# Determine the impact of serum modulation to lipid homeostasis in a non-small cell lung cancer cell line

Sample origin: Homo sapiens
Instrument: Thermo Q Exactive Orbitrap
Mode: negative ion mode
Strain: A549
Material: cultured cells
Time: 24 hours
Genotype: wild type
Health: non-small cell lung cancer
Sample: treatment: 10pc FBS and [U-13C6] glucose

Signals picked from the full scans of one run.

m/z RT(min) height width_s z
872.678 19.32 8.8e4 14 -
794.171 19.32 6.9e4 8 -
1181.236 19.32 6.7e4 13 -
879.605 19.32 6.5e4 5 -
1117.224 19.32 6.1e4 14 -
831.682 19.33 2.5e5 10 -
929.629 19.33 1.3e5 11 -
767.576 19.33 8.9e4 7 -
837.700 19.33 6.8e4 5 -
972.605 19.33 5.8e4 3 -
852.615 19.34 1.5e5 12 -
869.668 19.34 1.2e5 13 -
874.587 19.34 1.1e5 8 -
739.553 19.34 9.0e4 5 -
889.637 19.34 7.2e4 4 -
565.081 19.34 6.7e4 4 -
911.638 19.35 1.6e5 11 1
764.566 19.35 1.5e5 8 1
866.658 19.35 1.5e5 11 1
871.675 19.35 1.3e5 16 -
848.602 19.35 1.2e5 7 -
866.635 19.35 1.1e5 13 -
757.123 19.35 9.6e4 16 -
931.636 19.35 9.3e4 8 -
861.169 19.35 8.0e4 13 -
656.162 19.35 6.3e4 10 -
741.154 19.35 6.2e4 9 -
849.605 19.36 1.9e5 11 1
824.588 19.36 1.6e5 5 -
890.574 19.36 1.4e5 12 1
968.592 19.36 1.3e5 13 1
859.705 19.36 1.2e5 11 -
909.632 19.36 1.2e5 11 1
971.602 19.36 1.1e5 11 -
917.659 19.36 9.9e4 12 -
949.227 19.36 9.0e4 5 -
855.691 19.37 1.7e5 10 1
853.619 19.37 1.1e5 12 1
893.584 19.37 1.0e5 13 -
838.567 19.37 9.1e4 6 -
875.192 19.37 7.9e4 11 -
1121.282 19.37 7.5e4 18 -
831.617 19.37 7.4e4 4 -
529.053 19.37 6.6e4 5 -
913.646 19.38 1.9e5 9 1
721.554 19.38 1.4e5 6 -
778.599 19.38 9.5e4 12 1
802.603 19.39 2.2e5 22 -
923.656 19.39 1.6e5 12 1
483.443 19.40 1.6e5 56 -
922.199 19.40 7.2e4 8 -
721.094 19.40 7.0e4 7 -
827.601 19.41 2.2e5 12 1
802.582 19.41 1.7e5 6 1
811.178 19.41 8.5e4 34 -
810.567 19.41 8.4e4 5 -
491.106 19.41 6.8e4 13 -
865.700 19.41 6.2e4 3 -
803.204 19.41 6.2e4 5 -
807.557 19.42 1.6e5 6 1
767.637 19.42 1.5e5 6 1
805.531 19.42 1.3e5 9 -
803.607 19.42 1.2e5 21 -
883.548 19.42 1.2e5 6 -
619.135 19.42 1.2e5 138 -
821.579 19.42 9.4e4 4 -
828.522 19.42 8.7e4 3 -
771.650 19.42 8.1e4 5 -
507.122 19.42 8.0e4 12 -
225.025 19.42 7.4e4 9 -
879.183 19.42 6.7e4 18 -
781.580 19.42 1.2e5 5 -
829.542 19.42 9.8e4 5 -
870.509 19.42 7.0e4 5 -
809.180 19.43 7.7e4 14 -
858.186 19.43 7.0e4 3 -
949.228 19.43 6.0e4 4 -
880.538 19.45 2.0e5 8 1
740.566 19.45 9.8e4 17 -
823.564 19.45 6.9e4 4 -
655.119 19.45 6.9e4 6 -
782.576 19.46 1.9e5 6 1
820.556 19.46 1.6e5 8 -
759.590 19.46 1.3e5 5 -
761.596 19.46 9.9e4 6 -
817.621 19.46 8.0e4 3 -
769.623 19.46 7.6e4 6 -
763.603 19.47 1.5e5 6 -
999.262 19.47 7.5e4 5 -
994.261 19.47 6.5e4 4 -
820.593 19.48 2.6e5 9 1
782.537 19.48 7.6e4 6 -
1014.202 19.48 5.9e4 3 -
758.586 19.49 1.5e5 6 -
882.632 19.49 9.5e4 9 -
686.130 19.49 6.0e4 8 -
713.159 19.49 5.6e4 8 -
884.647 19.50 1.1e5 25 1
798.591 19.50 7.7e4 4 -
888.661 19.50 6.1e4 17 -
897.640 19.51 5.9e4 5 -
799.594 19.52 1.2e5 5 -
862.566 19.52 5.5e4 3 -
797.587 19.53 1.3e5 6 -
887.657 19.53 9.8e4 20 -
833.666 19.53 6.1e4 8 -
545.158 19.53 5.3e4 5 -
764.567 19.55 1.8e5 7 1
889.664 19.55 7.6e4 24 -
767.576 19.55 6.5e4 5 -
823.627 19.55 5.6e4 4 -
777.173 19.55 5.3e4 5 -
783.147 19.55 5.3e4 6 -
778.603 19.58 7.6e4 9 -
858.187 19.58 4.7e4 11 -
781.614 19.59 6.1e4 2 -
832.669 19.60 8.0e4 11 -
906.644 19.61 2.3e5 5 1
761.586 19.61 6.9e4 5 -
805.623 19.61 6.4e4 13 -
695.552 19.62 8.9e4 11 -
914.675 19.62 6.2e4 7 -
865.100 19.62 5.1e4 18 -
912.665 19.63 7.9e4 11 1
1114.209 19.63 5.7e4 19 -
945.170 19.64 5.6e4 25 -
922.167 19.64 5.2e4 19 -
804.619 19.65 1.3e5 22 -
915.680 19.65 5.4e4 10 -
784.142 19.66 8.0e4 29 -
846.572 19.66 5.1e4 4 -
753.105 19.66 5.1e4 11 -
791.627 19.66 4.7e4 3 -
806.655 19.67 7.3e4 10 -
866.637 19.67 7.1e4 10 -
493.500 19.67 7.1e4 7 -
807.629 19.67 5.2e4 9 -
820.555 19.68 1.1e5 7 1
1040.198 19.68 6.8e4 38 -
481.427 19.69 1.2e5 7 1
910.663 19.69 6.9e4 12 -
656.114 19.69 6.1e4 24 -
626.551 19.70 2.1e5 7 1
805.651 19.70 1.4e5 12 -
723.540 19.70 1.1e5 7 1
695.106 19.70 7.0e4 28 -
720.128 19.70 6.6e4 26 -
765.611 19.70 6.4e4 4 -
439.416 19.71 1.8e5 72 1
705.681 19.71 1.0e5 8 1
1137.215 19.71 6.7e4 34 -
1015.175 19.71 5.8e4 8 -
1168.224 19.71 5.8e4 26 -
735.139 19.71 5.1e4 6 -
911.657 19.72 8.0e4 9 -
1073.201 19.72 6.9e4 30 -
847.683 19.72 6.8e4 5 -
759.120 19.72 6.4e4 28 -
990.201 19.72 4.7e4 5 -
545.158 19.72 4.6e4 2 -
802.583 19.73 1.8e5 7 1
1121.156 19.73 6.2e4 18 -
926.187 19.73 5.9e4 13 -
945.147 19.73 5.9e4 22 -
817.141 19.73 4.4e4 9 -
912.171 19.74 6.4e4 31 -
993.128 19.74 6.4e4 25 -
1057.142 19.74 6.2e4 27 -
881.156 19.74 5.5e4 19 -
862.173 19.74 4.8e4 13 2
499.089 19.74 4.6e4 13 -
694.113 19.74 4.5e4 9 -
951.163 19.75 5.5e4 13 -
823.134 19.75 5.4e4 29 -
752.128 19.76 8.2e4 29 -
729.122 19.76 7.1e4 26 -
675.671 19.77 2.0e5 8 1
1185.169 19.77 5.7e4 22 -
1104.212 19.77 5.7e4 25 -
793.137 19.78 1.0e5 31 -
1078.218 19.78 6.5e4 33 -
881.133 19.78 6.1e4 25 -
565.099 19.78 5.8e4 22 -
886.174 19.78 5.5e4 20 -
758.577 19.79 2.1e5 8 1
801.610 19.79 7.7e4 4 -
1050.195 19.79 5.7e4 14 -
986.181 19.79 5.7e4 17 -
887.148 19.79 5.4e4 17 -
754.582 19.80 2.4e5 19 -
761.587 19.80 1.2e5 9 1
872.646 19.80 6.2e4 6 -
851.648 19.80 5.4e4 11 -
709.569 19.80 5.2e4 5 -
757.592 19.81 1.1e5 15 -
715.593 19.81 1.0e5 6 1
711.580 19.81 6.8e4 5 -
1077.219 19.81 6.6e4 38 -
501.068 19.81 5.3e4 18 -
846.631 19.82 1.6e5 15 1
705.559 19.82 1.3e5 6 1
929.114 19.82 6.5e4 24 -
1009.159 19.82 4.9e4 19 -
719.607 19.82 4.6e4 4 -
641.131 19.82 4.4e4 12 -
864.543 19.83 1.2e5 7 -
702.549 19.83 1.2e5 7 -
849.641 19.83 9.7e4 14 1
713.586 19.83 8.3e4 7 1
869.684 19.83 6.4e4 13 -
789.536 19.83 6.3e4 7 -
759.599 19.83 5.8e4 14 -
712.583 19.83 5.4e4 4 -
820.594 19.83 5.1e4 3 -
1079.190 19.83 4.6e4 4 -
876.696 19.84 2.6e5 6 -
786.525 19.84 2.1e5 8 1
799.564 19.84 2.0e5 7 1
738.600 19.84 1.7e5 13 -
745.622 19.84 1.3e5 8 -
541.099 19.84 7.5e4 21 -
632.133 19.84 7.0e4 27 -
817.118 19.84 6.9e4 24 -
1009.185 19.84 6.4e4 26 -
866.668 19.84 6.3e4 4 -
854.514 19.84 5.6e4 5 -
747.628 19.84 5.6e4 5 -
870.676 19.85 2.4e5 7 1
878.703 19.85 1.0e5 7 1
791.562 19.85 7.3e4 6 -
842.634 19.85 6.9e4 18 -
817.651 19.86 1.5e5 11 1
804.599 19.86 1.1e5 9 1
813.545 19.86 8.0e4 7 -
865.547 19.86 7.3e4 4 -
723.583 19.86 5.7e4 12 -
1077.728 19.86 5.6e4 17 -
769.591 19.86 5.2e4 4 -
791.189 19.86 4.7e4 10 -
766.581 19.87 7.4e4 7 -
454.435 19.87 7.4e4 42 -
515.469 19.87 6.5e4 25 -
819.630 19.89 1.5e5 9 -
655.138 19.89 4.5e4 7 -
453.432 19.90 2.4e5 59 -
682.572 19.90 8.6e4 5 -
672.542 19.90 8.3e4 5 -
783.146 19.90 5.2e4 5 -
387.115 19.90 4.8e4 4 -
884.608 19.91 1.1e5 14 1
215.033 19.91 7.0e4 30 -
507.515 19.91 6.0e4 13 -
785.109 19.91 5.7e4 28 -
585.131 19.91 5.4e4 11 -
393.172 19.91 5.2e4 11 -
559.115 19.91 5.1e4 11 -
377.097 19.91 4.9e4 3 -
755.586 19.92 9.7e4 17 -
846.571 19.92 9.2e4 5 -
737.597 19.93 2.4e5 17 -
295.050 19.93 8.5e4 28 -
322.069 19.93 4.6e4 4 -
840.651 19.94 6.6e4 2 -
859.198 19.94 4.7e4 4 -
854.694 19.95 1.4e5 4 1
806.589 19.95 9.1e4 17 -
798.652 19.95 8.6e4 4 -
912.647 19.95 7.0e4 4 -
866.636 19.95 5.7e4 8 -
804.674 19.95 5.1e4 3 -
666.144 19.96 5.2e4 23 -
873.678 19.97 2.8e5 9 -
733.592 19.97 1.6e5 6 1
541.099 19.97 4.5e4 4 -
730.580 19.98 1.1e5 4 -
239.087 19.98 5.5e4 29 -
941.182 19.98 5.0e4 16 -
785.616 19.99 1.7e5 6 1
892.653 19.99 1.0e5 12 1
660.601 19.99 8.8e4 5 -
825.193 19.99 5.8e4 15 -
1121.282 19.99 5.7e4 16 -
670.630 20.00 2.5e5 5 -
625.630 20.00 2.1e5 6 1
845.683 20.00 1.4e5 7 1
820.642 20.00 1.2e5 15 -
739.625 20.01 8.1e4 4 -
973.210 20.01 6.0e4 23 -
545.158 20.01 5.7e4 23 -
479.070 20.01 5.2e4 64 -
663.161 20.01 5.1e4 26 -
849.656 20.02 2.4e5 10 -
803.656 20.02 1.0e5 8 -
809.676 20.02 6.0e4 6 -
529.053 20.02 5.9e4 14 -
999.261 20.02 5.5e4 12 -
533.117 20.02 4.9e4 6 -
792.619 20.03 2.7e5 14 1
795.629 20.03 1.5e5 12 1
995.668 20.03 9.4e4 11 -
801.649 20.03 7.7e4 11 -
941.646 20.03 6.8e4 6 -
769.629 20.03 5.8e4 4 -
993.661 20.04 2.6e5 11 -
851.669 20.04 9.5e4 11 -
805.662 20.04 8.9e4 11 -
856.711 20.04 7.8e4 9 -
807.669 20.04 7.1e4 8 -
1142.232 20.04 6.7e4 31 -
741.154 20.04 6.2e4 32 -
923.211 20.04 6.0e4 9 -
854.680 20.05 2.5e5 6 1
929.685 20.05 2.2e5 9 1
935.706 20.05 1.1e5 8 -
983.632 20.05 1.0e5 14 1
823.652 20.05 1.0e5 11 -
933.698 20.05 8.6e4 10 -
877.750 20.05 8.4e4 8 -
1049.780 20.05 7.0e4 7 -
224.028 20.05 7.0e4 46 -
1121.224 20.05 6.7e4 24 -
886.626 20.05 6.0e4 9 -
811.178 20.05 5.8e4 8 -
934.728 20.06 1.3e5 11 1
539.128 20.06 6.6e4 36 -
879.183 20.06 6.5e4 18 -
949.226 20.06 5.6e4 15 -
719.133 20.06 5.4e4 13 -
798.664 20.07 1.9e5 8 1
994.664 20.07 1.6e5 12 -
905.614 20.07 9.0e4 14 -
1061.649 20.07 7.6e4 10 -
942.666 20.07 6.4e4 7 -
777.173 20.07 5.6e4 19 -
850.657 20.08 1.1e5 13 -
937.712 20.08 7.7e4 9 -
922.199 20.08 5.5e4 9 -
750.144 20.08 4.6e4 4 -
708.588 20.09 8.6e4 3 -
939.718 20.09 6.6e4 6 -
497.458 20.09 5.9e4 21 -
655.162 20.10 6.9e4 20 -
870.677 20.11 1.8e5 8 1
880.710 20.11 1.5e5 5 1
800.615 20.11 1.3e5 14 1
868.652 20.11 9.6e4 19 -
774.598 20.12 1.3e5 12 -
866.667 20.12 1.2e5 15 -
941.182 20.12 5.5e4 7 -
829.669 20.13 1.1e5 6 -
887.666 20.13 1.0e5 15 -
803.625 20.13 9.6e4 11 -
894.668 20.13 7.6e4 12 -
690.609 20.14 2.0e5 6 1
849.659 20.14 1.6e5 7 -
891.680 20.14 1.5e5 15 -
893.686 20.14 9.0e4 15 -
680.580 20.14 8.8e4 4 -
775.602 20.15 1.7e5 11 1
889.673 20.15 1.6e5 14 -
838.693 20.15 1.2e5 12 -
851.637 20.15 8.1e4 4 -
872.686 20.15 7.7e4 11 -
694.622 20.15 7.6e4 4 -
868.674 20.15 7.3e4 12 1
772.647 20.15 6.1e4 7 -
858.186 20.15 5.9e4 22 -
848.626 20.16 2.5e5 8 1
828.664 20.16 1.8e5 7 -
851.735 20.16 6.3e4 7 -
779.616 20.16 5.8e4 6 -
845.714 20.17 1.8e5 11 1
886.663 20.17 1.7e5 15 -
862.654 20.17 1.4e5 14 -
1142.235 20.17 5.8e4 4 -
860.647 20.18 2.8e5 17 -
890.676 20.18 1.2e5 15 -
888.670 20.18 1.1e5 16 -
889.627 20.18 9.9e4 11 1
867.671 20.18 9.6e4 16 -
849.728 20.18 8.5e4 12 -
859.198 20.18 5.6e4 35 -
727.174 20.18 5.2e4 7 -
839.694 20.19 2.1e5 11 1
883.699 20.19 1.8e5 16 1
783.608 20.19 1.4e5 7 1
771.645 20.19 1.4e5 10 -
892.682 20.19 8.0e4 13 -
742.581 20.19 7.9e4 11 -
834.632 20.19 6.1e4 5 -
785.109 20.19 5.7e4 5 -
1077.728 20.19 5.7e4 5 -
843.708 20.20 2.4e5 12 1
863.658 20.20 1.9e5 15 1
847.721 20.20 1.3e5 10 -
511.474 20.20 1.1e5 58 -
967.645 20.20 8.0e4 10 -
585.131 20.20 5.5e4 4 -
861.651 20.21 1.4e5 17 -
861.678 20.21 1.1e5 7 1
